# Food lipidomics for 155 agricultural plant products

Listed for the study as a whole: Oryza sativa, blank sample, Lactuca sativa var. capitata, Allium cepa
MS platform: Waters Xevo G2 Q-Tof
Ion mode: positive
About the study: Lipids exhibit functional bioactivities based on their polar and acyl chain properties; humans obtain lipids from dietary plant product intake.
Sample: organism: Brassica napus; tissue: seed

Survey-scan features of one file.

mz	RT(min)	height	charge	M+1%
1025.8344	6.97	7.5e2	-	-
972.8335	6.97	5.5e2	-	-
1020.8394	6.97	5.4e2	-	-
969.8114	6.97	4.4e2	-	-
1001.8251	6.97	1.7e3	-	-
963.8324	6.97	1.1e3	-	-
684.6093	6.97	9.9e2	-	-
884.7224	6.97	8.2e2	-	-
164.9600	6.97	3.5e2	-	-
399.3452	6.98	2.0e3	1	21
967.7939	6.98	1.7e3	-	-
942.7817	6.98	7.1e2	-	-
1019.8198	6.98	6.2e2	-	-
1005.7562	6.98	5.0e2	-	-
1002.8799	6.98	4.8e2	-	-
1092.9056	6.98	3.1e2	-	-
1016.8469	6.98	8.2e2	1	84
548.5324	6.98	6.7e2	-	-
477.3740	6.98	6.7e2	-	-
900.7824	6.98	6.2e2	-	-
928.7968	6.98	3.2e2	-	-
517.2936	6.99	8.6e2	-	-
822.7043	6.99	7.8e2	-	-
854.7378	6.99	6.9e2	-	-
401.2183	6.99	3.8e2	-	-
167.0394	6.99	3.7e2	-	-
450.3410	6.99	3.3e2	-	-
950.7736	6.99	3.2e2	-	-
956.7829	6.99	1.1e3	-	-
890.7489	6.99	1.0e3	-	-
1039.8641	6.99	9.3e2	-	-
1055.8677	6.99	8.8e2	1	102
433.3245	6.99	8.7e2	-	-
955.7795	6.99	8.2e2	-	-
413.2643	6.99	5.0e2	-	-
123.9322	6.99	4.2e2	-	-
127.1133	6.99	3.4e2	-	-
1038.8264	6.99	1.1e3	-	-
195.1251	6.99	7.7e2	-	-
929.7973	6.99	6.5e2	-	-
433.3333	6.99	6.4e2	-	-
1042.8842	6.99	5.9e2	1	39
893.7138	6.99	4.5e2	-	-
951.7803	6.99	3.7e2	-	-
913.7683	7.00	1.1e3	-	-
1000.7862	7.00	9.1e2	-	-
900.7672	7.00	7.0e2	-	-
1058.8778	7.00	6.1e2	-	-
990.7609	7.00	5.7e2	-	-
156.1111	7.00	5.2e2	-	-
1044.9002	7.00	4.9e2	-	-
1028.8611	7.00	9.1e2	-	-
1007.8633	7.00	4.7e2	-	-
1076.9415	7.00	4.5e2	-	-
899.7468	7.00	3.9e2	-	-
973.8169	7.00	3.9e2	-	-
130.0517	7.00	3.2e2	-	-
903.7908	7.01	6.7e2	-	-
736.6257	7.01	6.6e2	-	-
111.0917	7.01	6.2e2	-	-
1072.8828	7.01	5.1e2	1	89
1047.8544	7.01	4.3e2	-	-
1054.8710	7.01	4.1e2	-	-
1074.8951	7.01	1.7e3	-	-
1001.8170	7.01	1.7e3	-	-
1075.8760	7.01	1.5e3	1	77
919.7361	7.01	6.8e2	1	86
955.8005	7.01	6.6e2	-	-
942.7625	7.01	4.8e2	-	-
156.1418	7.01	4.7e2	-	-
1065.8835	7.01	3.6e2	-	-
139.0506	7.01	3.5e2	-	-
1001.8567	7.02	1.1e3	-	-
103.1142	7.02	1.0e3	-	-
956.8010	7.02	8.9e2	-	-
114.0924	7.02	7.9e2	-	-
1019.8487	7.02	7.7e2	-	-
876.7605	7.02	6.9e2	-	-
1008.7754	7.02	6.4e2	-	-
990.8820	7.02	5.3e2	-	-
1055.8472	7.02	4.9e2	-	-
905.7461	7.02	4.8e2	-	-
384.3378	7.02	3.8e2	-	-
880.7396	7.02	3.1e2	-	-
205.0906	7.02	3.1e2	-	-
1035.8854	7.02	3.1e2	-	-
982.8052	7.02	1.7e3	1	52
427.3821	7.02	1.7e3	-	-
1076.8991	7.02	1.3e3	-	-
934.8038	7.02	6.6e2	-	-
1026.8412	7.02	5.9e2	-	-
720.6439	7.02	5.4e2	-	-
710.6149	7.02	4.2e2	-	-
864.6896	7.02	4.1e2	-	-
865.7245	7.02	3.4e2	-	-
1033.8782	7.03	1.5e3	-	-
279.1591	7.03	1.3e3	-	-
977.8127	7.03	1.2e3	1	44
371.3096	7.03	9.9e2	-	-
716.6647	7.03	9.1e2	-	-
1028.8456	7.03	9.0e2	-	-
1018.8066	7.03	8.7e2	-	-
1035.8158	7.03	8.4e2	-	-
309.2311	7.03	8.0e2	-	-
696.6375	7.03	7.6e2	-	-
912.7302	7.03	6.9e2	-	-
1062.9103	7.03	5.7e2	-	-
930.7897	7.03	5.0e2	-	-
976.8234	7.03	4.4e2	-	-
425.3694	7.03	1.0e3	-	-
901.7528	7.03	9.6e2	-	-
993.8249	7.03	6.7e2	-	-
1006.8548	7.03	5.2e2	-	-
906.7618	7.03	5.0e2	-	-
877.7289	7.03	4.4e2	-	-
1048.8915	7.03	3.2e2	-	-
993.7987	7.04	9.8e2	-	-
659.5915	7.04	6.9e2	-	-
166.9577	7.04	4.1e2	-	-
1075.8930	7.04	1.4e3	-	-
1062.8906	7.04	8.6e2	-	-
1004.8739	7.04	7.6e2	-	-
381.3505	7.04	7.2e2	-	-
813.6887	7.04	6.8e2	-	-
1026.8223	7.04	6.7e2	-	-
1039.8650	7.04	6.7e2	-	-
1041.9131	7.04	6.0e2	-	-
740.6754	7.04	5.7e2	-	-
1081.8566	7.04	5.0e2	-	-
1056.8866	7.04	4.8e2	-	-
717.6596	7.04	4.5e2	-	-
880.7577	7.04	4.4e2	-	-
1042.8641	7.04	4.0e2	-	-
1046.9145	7.04	3.9e2	-	-
1052.8588	7.04	3.3e2	-	-
1015.8559	7.05	1.2e3	-	-
727.6317	7.05	9.6e2	-	-
1077.8978	7.05	9.5e2	-	-
229.2026	7.05	8.5e2	-	-
664.6112	7.05	7.3e2	-	-
848.7230	7.05	6.9e2	-	-
682.6193	7.05	6.2e2	-	-
969.7964	7.05	4.4e2	-	-
1078.9201	7.05	3.1e2	-	-
425.3784	7.06	9.1e2	-	-
906.7782	7.06	7.2e2	-	-
519.2949	7.06	5.6e2	-	-
738.6692	7.06	5.5e2	-	-
955.8164	7.06	5.3e2	-	-
661.6261	7.06	5.1e2	-	-
328.2826	7.06	5.0e2	-	-
1015.8069	7.06	4.8e2	-	-
916.7801	7.07	2.0e3	-	-
1037.8547	7.07	8.1e2	-	-
946.7477	7.07	7.7e2	-	-
991.7641	7.07	7.2e2	-	-
1029.8776	7.07	6.2e2	-	-
937.7897	7.07	4.8e2	-	-
849.7392	7.07	4.7e2	-	-
778.6665	7.07	4.1e2	-	-
691.5649	7.07	3.4e2	-	-
663.6081	7.08	9.5e2	-	-
957.8070	7.08	8.0e2	-	-
660.5806	7.08	7.2e2	-	-
1051.8572	7.08	5.2e2	-	-
812.6743	7.08	4.7e2	-	-
164.9591	7.08	4.7e2	-	-
275.1677	7.08	3.9e2	-	-
729.6180	7.08	3.4e2	-	-
407.3660	7.08	9.0e2	-	-
681.6082	7.08	7.9e2	-	-
379.3306	7.08	7.5e2	-	-
727.6029	7.08	6.9e2	-	-
1008.8513	7.08	4.4e2	-	-
1053.8731	7.08	4.2e2	-	-
139.0511	7.08	4.0e2	-	-
1021.8456	7.08	3.9e2	-	-
974.8133	7.08	3.7e2	-	-
661.5952	7.08	3.4e2	-	-
381.3433	7.08	3.3e2	-	-
890.7880	7.09	1.6e3	-	-
1075.8730	7.09	1.4e3	-	-
892.7715	7.09	1.2e3	1	56
907.2772	7.09	8.3e2	-	-
1046.8495	7.09	7.7e2	-	-
207.1597	7.09	7.5e2	-	-
958.7870	7.09	7.2e2	-	-
945.7391	7.09	6.9e2	-	-
870.7268	7.09	6.6e2	-	-
449.3301	7.09	6.5e2	-	-
102.0924	7.09	6.0e2	-	-
927.7880	7.10	1.3e3	-	-
689.6202	7.10	9.8e2	-	-
151.0975	7.10	9.5e2	-	-
905.7752	7.10	6.0e2	-	-
933.7867	7.10	5.2e2	-	-
1019.8205	7.10	5.0e2	-	-
907.7715	7.10	4.0e2	-	-
708.6235	7.10	3.8e2	-	-
908.2550	7.11	1.7e3	1	58
